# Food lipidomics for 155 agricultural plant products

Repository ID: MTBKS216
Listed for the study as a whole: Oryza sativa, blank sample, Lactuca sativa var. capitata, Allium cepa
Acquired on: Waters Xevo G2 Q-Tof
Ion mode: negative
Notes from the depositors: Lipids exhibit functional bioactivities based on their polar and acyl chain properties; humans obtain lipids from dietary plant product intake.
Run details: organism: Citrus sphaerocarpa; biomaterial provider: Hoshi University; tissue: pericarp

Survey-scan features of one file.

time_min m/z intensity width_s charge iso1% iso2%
3.67 815.574 5.3e2 3 - - -
3.67 144.883 4.4e2 8 - - -
3.69 180.843 6.1e2 12 - - -
3.69 671.459 4.7e2 5 - - -
3.69 159.975 2.1e2 4 - - -
3.69 812.533 1.7e2 2 - - -
3.71 1565.092 5.9e2 4 - - -
3.71 719.484 5.6e2 6 - - -
3.71 901.505 3.8e2 4 1 45 -
3.71 320.718 2.4e2 8 - - -
3.71 134.034 2.0e2 5 - - -
3.72 799.533 5.6e2 6 - - -
3.72 710.470 5.4e2 8 - - -
3.72 1101.649 3.5e2 4 - - -
3.72 693.456 2.8e2 10 - - -
3.72 173.012 2.5e2 4 - - -
3.73 672.476 4.2e2 10 - - -
3.73 485.289 3.2e2 11 - - -
3.74 106.043 2.0e2 14 - - -
3.75 873.535 6.2e2 7 - - -
3.77 858.538 5.9e2 6 - - -
3.77 144.921 1.8e2 8 - - -
3.79 935.506 4.3e2 6 - - -
3.79 299.202 3.6e2 8 - - -
3.79 133.014 3.3e2 12 - - -
3.81 707.485 3.7e2 6 - - -
3.81 841.531 3.4e2 10 - - -
3.84 695.475 5.7e2 9 - - -
3.84 739.495 1.5e2 6 - - -
3.86 765.520 3.6e2 7 - - -
3.86 686.477 3.1e2 6 - - -
3.86 915.595 2.5e2 2 - - -
3.86 982.557 1.4e2 5 - - -
3.87 725.495 4.3e2 5 - - -
3.87 997.618 1.2e2 3 - - -
3.88 724.501 4.6e2 3 - - -
3.88 150.063 4.3e2 7 - - -
3.88 1075.576 2.7e2 4 - - -
3.89 732.514 6.1e2 4 - - -
3.89 1073.576 5.1e2 4 - - -
